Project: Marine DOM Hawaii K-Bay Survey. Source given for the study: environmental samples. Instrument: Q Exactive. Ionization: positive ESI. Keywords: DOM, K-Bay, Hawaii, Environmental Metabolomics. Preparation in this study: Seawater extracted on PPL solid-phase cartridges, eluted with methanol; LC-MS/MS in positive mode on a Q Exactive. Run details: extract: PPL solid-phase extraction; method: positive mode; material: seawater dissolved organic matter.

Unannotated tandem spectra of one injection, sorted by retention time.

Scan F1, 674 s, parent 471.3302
strong (>30%): 431.1831 471.3296
weak (<5%): 81.0700 95.0857 109.1011 156.1385 243.0728 367.2404

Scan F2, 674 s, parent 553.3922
strong (>30%): 313.1801 553.3879
medium (5-30%): 89.0598 91.0575 133.0859 223.0640 285.0092 299.0610 314.1836 355.0701

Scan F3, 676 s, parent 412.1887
strong (>30%): 371.1630
medium (5-30%): 233.1900 372.1663

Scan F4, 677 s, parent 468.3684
strong (>30%): 219.1746 319.2264
medium (5-30%): 101.0598 115.1119 163.1120 173.1537 220.1779 263.1639 320.2295 395.2793

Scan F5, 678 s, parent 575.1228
strong (>30%): 371.1629
medium (5-30%): 372.1664 439.1503 440.1540

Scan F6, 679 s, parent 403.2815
strong (>30%): 185.1149 403.2814
medium (5-30%): 186.1183

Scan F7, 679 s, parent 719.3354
strong (>30%): 371.1629
medium (5-30%): 372.1663 719.3361

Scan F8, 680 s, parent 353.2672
strong (>30%): 353.2663
weak (<5%): 81.0703 83.0859 85.1012 90.9768 95.0853 97.1009 109.1018 121.1011 125.0595

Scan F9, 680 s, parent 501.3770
strong (>30%): 501.3767
medium (5-30%): 403.2036
weak (<5%): 95.0855 291.0775 347.1409 404.2085 459.2664

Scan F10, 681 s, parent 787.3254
strong (>30%): 371.1629 719.3358
medium (5-30%): 87.0443 372.1659 720.3380

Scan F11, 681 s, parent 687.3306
strong (>30%): 371.1629
medium (5-30%): 142.9386 339.1579 372.1664 687.3314
weak (<5%): 340.1609

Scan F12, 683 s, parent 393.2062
strong (>30%): 116.0528 172.1155
medium (5-30%): 173.1189 204.0876 353.2659
weak (<5%): 89.0421 117.0565 156.1383 185.1534 205.0908

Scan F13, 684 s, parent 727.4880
strong (>30%): 371.1627 727.4836
medium (5-30%): 439.1519 686.4421
weak (<5%): 89.0598 226.9517 372.1659 385.1775 447.3453 507.1371

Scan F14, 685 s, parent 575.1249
strong (>30%): 371.1630
medium (5-30%): 372.1663 439.1505 440.1537

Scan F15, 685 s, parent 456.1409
strong (>30%): 371.1630
medium (5-30%): 161.0960 172.1159 184.8890 245.1905 277.2162 372.1666 374.1636 415.1870
weak (<5%): 116.0529

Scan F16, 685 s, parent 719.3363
strong (>30%): 371.1629
medium (5-30%): 372.1663 719.3351

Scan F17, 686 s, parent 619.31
strong (>30%): 619.3060
medium (5-30%): 499.3614 500.3636
weak (<5%): 142.9386 184.8889 203.1046 239.0858 455.3336 471.0717 539.3535

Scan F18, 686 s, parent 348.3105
strong (>30%): 199.1692
medium (5-30%): 81.0700 115.1117 141.1273 173.1536 200.1725
weak (<5%): 117.0910 123.1167 241.2161

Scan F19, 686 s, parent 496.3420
strong (>30%): 371.1629 496.3427
weak (<5%): 89.0597 107.9669 114.1277 339.1379 395.2014 429.1211

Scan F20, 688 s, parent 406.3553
strong (>30%): 171.1380 283.2627
medium (5-30%): 143.1068 172.1414 184.8895 284.2650 406.3512
weak (<5%): 109.1010 157.1225 360.3247

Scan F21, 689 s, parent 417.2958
strong (>30%): 171.0993 185.1149 417.2973
medium (5-30%): 172.1023
weak (<5%): 81.0700 109.1012 116.0528 119.0854 172.1158 183.1384

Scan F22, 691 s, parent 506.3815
strong (>30%): 371.1630 506.3822
medium (5-30%): 439.1502

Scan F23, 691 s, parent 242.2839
strong (>30%): 242.2842
medium (5-30%): 85.1013 90.9767 107.9668
weak (<5%): 106.9507 115.0388 175.0347 186.1224 226.0445 227.0421

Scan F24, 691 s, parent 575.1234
strong (>30%): 371.1629
medium (5-30%): 372.1661 439.1501 440.1538
weak (<5%): 90.9768 121.1012 282.2793

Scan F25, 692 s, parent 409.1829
strong (>30%): 116.0529 172.1155
medium (5-30%): 173.1189 204.0876
weak (<5%): 89.0419 117.0567 128.1434 205.0911

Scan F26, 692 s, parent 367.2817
strong (>30%): 90.9767 367.2816
medium (5-30%): 158.9642
weak (<5%): 105.0696 119.0857 129.9873 162.9978 163.1494 230.9865 259.1619

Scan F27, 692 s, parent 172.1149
strong (>30%): 130.0611
medium (5-30%): 100.1122 116.0529 131.0649 172.1120
weak (<5%): 109.1012 128.1431 131.1622

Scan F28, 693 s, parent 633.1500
strong (>30%): 633.1503
medium (5-30%): 371.1621
weak (<5%): 90.9766 91.0574 158.9640 226.9526 372.1674 429.1197 439.1518 470.3601

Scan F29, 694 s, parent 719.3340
strong (>30%): 371.1629
medium (5-30%): 372.1662 719.3351
weak (<5%): 226.9518

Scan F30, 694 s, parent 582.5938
strong (>30%): 281.2948 282.2780
medium (5-30%): 158.9646 226.9518 283.2825 299.3053 300.3085 537.5352 538.5386
weak (<5%): 90.9768

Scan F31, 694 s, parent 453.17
strong (>30%): 371.1630
medium (5-30%): 372.1661 385.1787 386.1816

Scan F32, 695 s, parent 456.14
strong (>30%): 371.1628 372.1668
medium (5-30%): 184.8890 252.8752
weak (<5%): 109.1012 142.9388 374.1632 415.1901

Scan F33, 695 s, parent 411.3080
strong (>30%): 371.1629 411.3082
medium (5-30%): 253.1773

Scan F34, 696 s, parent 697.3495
strong (>30%): 371.1629
medium (5-30%): 119.0853 372.1650
weak (<5%): 87.0440 226.9527

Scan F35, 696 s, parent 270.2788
strong (>30%): 270.2788
medium (5-30%): 85.1013 135.0027
weak (<5%): 124.0864 148.0872 243.1763

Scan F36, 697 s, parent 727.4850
strong (>30%): 371.1634 727.4822
medium (5-30%): 439.1515 686.4396
weak (<5%): 90.9770 101.0714 226.9519 372.1673 385.1809 701.8782

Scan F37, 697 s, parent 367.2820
strong (>30%): 367.2819
medium (5-30%): 90.9767 158.9642
weak (<5%): 95.0854 129.9875 162.9979 230.9860 336.2668 344.9777 350.2834

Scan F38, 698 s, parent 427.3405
strong (>30%): 386.1822 427.3435
medium (5-30%): 248.2090 387.1798
weak (<5%): 81.0702 90.9766 107.9668 109.1011 247.2059 385.1781

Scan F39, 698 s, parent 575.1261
strong (>30%): 371.1629
medium (5-30%): 372.1659 439.1500 440.1524
weak (<5%): 90.9766

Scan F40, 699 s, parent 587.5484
strong (>30%): 587.5491
medium (5-30%): 385.1785
weak (<5%): 80.9482 90.9767 158.9641 162.9978 216.9230 226.9521 383.1842 453.1666

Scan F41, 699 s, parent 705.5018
strong (>30%): 327.0779 453.2185 579.3598 705.5033
medium (5-30%): 85.1015 162.9981 265.9619 328.0804 454.2212 580.3598

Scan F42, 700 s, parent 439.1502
strong (>30%): 371.1629 372.1660
medium (5-30%): 87.0441 399.1987
weak (<5%): 82.9452 90.9766 357.1479

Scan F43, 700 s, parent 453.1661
strong (>30%): 371.1628 385.1785 386.1818
medium (5-30%): 80.9480 90.9767 372.1667 413.2099 413.2665

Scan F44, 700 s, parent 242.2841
strong (>30%): 242.2844
medium (5-30%): 85.1013 90.9768 107.9668
weak (<5%): 77.0070 106.9505 158.9642 197.2002

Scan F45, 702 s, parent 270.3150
strong (>30%): 270.3152
medium (5-30%): 135.0029
weak (<5%): 85.1013 90.9768 124.0866 148.0869 223.8447 225.1100 230.1415 235.1684

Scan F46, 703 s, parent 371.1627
strong (>30%): 371.1628
medium (5-30%): 91.0575
weak (<5%): 82.9451 90.9767 91.9258 107.9668 109.8944 174.0677 283.2625 285.0079

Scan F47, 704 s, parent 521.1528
strong (>30%): 385.1787
medium (5-30%): 386.1819 453.1658
weak (<5%): 80.9480 87.0442 90.9767 454.1690

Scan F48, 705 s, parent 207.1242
strong (>30%): 124.0871 165.1136 166.0976
medium (5-30%): 83.0606 148.0869 149.0713 150.0659 166.1189 190.0978 207.1241

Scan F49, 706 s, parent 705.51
strong (>30%): 327.0776 385.1779 453.2180 579.3618 705.5065
medium (5-30%): 85.1011 328.0809 386.1812 454.2214 580.3648

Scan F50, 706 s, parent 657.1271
strong (>30%): 385.1786
medium (5-30%): 90.9767 386.1818 453.1658 454.1699
weak (<5%): 158.9642 226.9517 521.1539

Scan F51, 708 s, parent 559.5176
strong (>30%): 559.5172
medium (5-30%): 385.1789
weak (<5%): 87.0442 197.0730 283.1088 536.3597 536.8649

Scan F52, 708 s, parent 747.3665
strong (>30%): 385.1786
medium (5-30%): 386.1817 747.3671
weak (<5%): 91.0576 167.0554 705.4970

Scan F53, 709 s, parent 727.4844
strong (>30%): 727.4823
medium (5-30%): 385.1777 386.1821 387.1774
weak (<5%): 89.0596 90.9770 371.1641 388.1798 455.1667 686.4382

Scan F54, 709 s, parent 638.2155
strong (>30%): 87.0442
medium (5-30%): 162.9981 298.9720 309.3259 310.3094 385.1807 404.9822 503.1400
weak (<5%): 95.0866 447.0832

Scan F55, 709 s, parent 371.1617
strong (>30%): 371.1628
medium (5-30%): 283.2623
weak (<5%): 81.0700 82.9450 91.0573 105.0700 110.8946 135.1298 251.8593 285.0091

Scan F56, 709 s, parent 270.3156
strong (>30%): 270.3152
medium (5-30%): 135.0028
weak (<5%): 85.1012 123.1321 124.0870 148.0868 217.8492 225.1090 254.1371

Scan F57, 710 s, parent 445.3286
strong (>30%): 213.1461 445.3288
medium (5-30%): 214.1498 385.1777
weak (<5%): 95.0854 109.1014 185.1148 213.1844 341.1922 399.2340

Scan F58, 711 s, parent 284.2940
strong (>30%): 284.2944
medium (5-30%): 80.9481 90.9767 107.9668 243.2874
weak (<5%): 85.1013 102.0914 158.9638 175.9546 242.2844

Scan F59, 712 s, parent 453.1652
strong (>30%): 385.1785 413.2657
medium (5-30%): 386.1816
weak (<5%): 301.1404 371.1635 413.2113

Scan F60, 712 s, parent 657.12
strong (>30%): 385.1786
medium (5-30%): 90.9767 158.9642 386.1819 453.1661 454.1685
weak (<5%): 87.0441 89.0599 226.9520 521.1516

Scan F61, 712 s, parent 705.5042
strong (>30%): 327.0779 453.2195 579.3601 705.5064
medium (5-30%): 85.1014 226.9523 328.0807 385.1786 454.2209 580.3649

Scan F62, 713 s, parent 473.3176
strong (>30%): 305.1296 361.1930 417.2555
medium (5-30%): 249.0675 306.1320 362.1960 418.2592 473.3109
weak (<5%): 129.0180 250.0691

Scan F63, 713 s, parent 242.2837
strong (>30%): 242.2843
medium (5-30%): 85.1013 90.9768 107.9668
weak (<5%): 86.1046 106.9506 147.1152 175.0345

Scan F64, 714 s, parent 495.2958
strong (>30%): 185.1536 386.1819
medium (5-30%): 385.1777 387.1763
weak (<5%): 89.0600 90.9768 133.0862 413.2105 427.2214 481.8806

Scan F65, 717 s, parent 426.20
strong (>30%): 385.1787
medium (5-30%): 386.1817
weak (<5%): 90.9766

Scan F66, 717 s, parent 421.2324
strong (>30%): 146.9818 321.1438 421.2328
medium (5-30%): 80.9481 90.9768 158.9642 216.9231 221.0548 226.9520 381.2979

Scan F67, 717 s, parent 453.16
strong (>30%): 385.1786
medium (5-30%): 371.1629 386.1818 413.2090
weak (<5%): 90.9765 372.1652 413.2682

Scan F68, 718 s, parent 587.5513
strong (>30%): 587.5486
medium (5-30%): 385.1787 453.1676
weak (<5%): 87.0443 90.9767 216.9227 293.2468 385.2262 565.3772 565.8911

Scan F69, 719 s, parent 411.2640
strong (>30%): 371.1630 375.2871 376.2904
medium (5-30%): 183.0993 185.1149 239.1623
weak (<5%): 89.0602 107.9667 343.1320 411.2696

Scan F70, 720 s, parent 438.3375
strong (>30%): 438.3379
medium (5-30%): 371.1628
weak (<5%): 107.9668 357.1472

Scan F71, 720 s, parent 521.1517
strong (>30%): 385.1786
medium (5-30%): 90.9766 386.1816 453.1662
weak (<5%): 80.9479 87.0442 158.9637

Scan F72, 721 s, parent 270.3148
strong (>30%): 135.0029 270.3152
weak (<5%): 85.1013 90.9766 124.0870 148.0869 184.8892 189.1131 212.1182 225.1095

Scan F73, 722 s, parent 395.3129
strong (>30%): 395.3126
medium (5-30%): 90.9766 107.9667
weak (<5%): 91.9039 91.9263 107.0705 158.9641 172.1162 181.1611 364.2993

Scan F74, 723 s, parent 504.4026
strong (>30%): 504.3985
medium (5-30%): 90.9766 147.0141 216.9219 226.9511 463.1895
weak (<5%): 104.0085 107.9668 158.9643 464.1942

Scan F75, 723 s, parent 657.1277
strong (>30%): 385.1786 386.1819
medium (5-30%): 90.9766 158.9638 226.9516 453.1658 454.1702
weak (<5%): 521.1536

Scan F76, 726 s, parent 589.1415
strong (>30%): 385.1786
medium (5-30%): 90.9768 386.1817 453.1662 454.1705
weak (<5%): 152.0707 216.9227 226.9516

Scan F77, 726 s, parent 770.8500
strong (>30%): 90.9766 158.9642 226.9517
medium (5-30%): 294.9374 362.9275 430.9146
weak (<5%): 227.9543

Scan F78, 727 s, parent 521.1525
strong (>30%): 385.1785
medium (5-30%): 87.0442 140.0706 386.1816 453.1643
weak (<5%): 90.9769

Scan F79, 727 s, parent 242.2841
strong (>30%): 242.2842
medium (5-30%): 85.1013 90.9767 107.9667
weak (<5%): 86.1045 106.9506 158.9632 175.0343

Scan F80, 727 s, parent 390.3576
strong (>30%): 255.2317
medium (5-30%): 149.0235 256.2349 349.1783
weak (<5%): 95.0856

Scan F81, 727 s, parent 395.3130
strong (>30%): 395.3126
medium (5-30%): 90.9767 107.9668
weak (<5%): 95.0856 116.0530 123.9408 158.9638 216.0611 281.0904 364.3024

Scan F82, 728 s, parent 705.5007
strong (>30%): 327.0776 453.2185 579.3607 705.5000
medium (5-30%): 85.1013 226.9514 265.9616 328.0816 454.2194 580.3632

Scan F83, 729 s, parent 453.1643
strong (>30%): 385.1784 386.1819
medium (5-30%): 80.9482 90.9766 247.2057 371.1635 372.1653 413.2109 413.2683
weak (<5%): 119.0858

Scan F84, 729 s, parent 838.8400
strong (>30%): 158.9641 226.9515
medium (5-30%): 87.0443 90.9766 294.9387 362.9264 430.9125
weak (<5%): 227.9549

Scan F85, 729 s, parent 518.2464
strong (>30%): 376.3185 390.3344
medium (5-30%): 336.3266 368.3523 377.3223 391.3368
weak (<5%): 83.0858 87.0444 90.9767

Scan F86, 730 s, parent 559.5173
strong (>30%): 559.5168
weak (<5%): 90.9764 139.0737 158.0301 226.9503 357.1489 385.1794

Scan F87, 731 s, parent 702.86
strong (>30%): 90.9767 158.9642 226.9516
medium (5-30%): 294.9382 362.9262
weak (<5%): 87.0441 227.9551 430.9163

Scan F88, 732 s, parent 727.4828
strong (>30%): 727.4818
medium (5-30%): 686.4380
weak (<5%): 89.0596 90.9765 184.8905 252.8764 268.9779 299.0611 371.1617 460.9504

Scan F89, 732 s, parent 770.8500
strong (>30%): 90.9767 158.9641 226.9516
medium (5-30%): 362.9263 430.9134
weak (<5%): 227.9546 294.9386

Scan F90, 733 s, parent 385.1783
strong (>30%): 385.1786
medium (5-30%): 107.9667
weak (<5%): 80.9482 90.9767 104.0081 122.0967 129.0069 181.9499

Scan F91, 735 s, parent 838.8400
strong (>30%): 158.9641 226.9515
medium (5-30%): 87.0443 90.9766 362.9260 430.9140
weak (<5%): 227.9554 294.9381

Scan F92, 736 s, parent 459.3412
strong (>30%): 213.1461 459.3418
medium (5-30%): 90.9766 119.0855 214.1496
weak (<5%): 129.9873

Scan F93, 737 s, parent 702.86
strong (>30%): 90.9766 158.9641 226.9516
medium (5-30%): 294.9383 362.9262 430.9134
weak (<5%): 87.0442 227.9545

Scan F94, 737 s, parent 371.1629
strong (>30%): 371.1613
medium (5-30%): 91.0574 91.9278 98.0750 107.9667 186.2238 283.2611 285.0091

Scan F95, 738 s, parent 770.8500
strong (>30%): 90.9766 158.9642 226.9516
medium (5-30%): 362.9263 430.9140
weak (<5%): 227.9551 294.9367

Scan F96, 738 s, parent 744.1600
strong (>30%): 91.0574 167.0555 239.0943 299.0610 418.9956 489.0565
medium (5-30%): 149.0446 225.0430 419.9936 534.9678

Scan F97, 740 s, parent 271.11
strong (>30%): 135.0028 230.1403 231.1237
medium (5-30%): 90.9769 124.0872 148.0868 149.0710 162.9974 254.2486
weak (<5%): 243.1043

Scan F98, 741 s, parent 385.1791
strong (>30%): 107.9668 385.1795
medium (5-30%): 87.9772 91.9284 162.0925 181.9498 260.1400

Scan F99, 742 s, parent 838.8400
strong (>30%): 158.9641 226.9516
medium (5-30%): 87.0443 90.9766 294.9390 362.9266 430.9132
weak (<5%): 227.9553

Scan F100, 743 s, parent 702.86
strong (>30%): 90.9767 158.9641 226.9516
medium (5-30%): 294.9378 362.9264 430.9141
weak (<5%): 87.0440 156.1750 227.9554
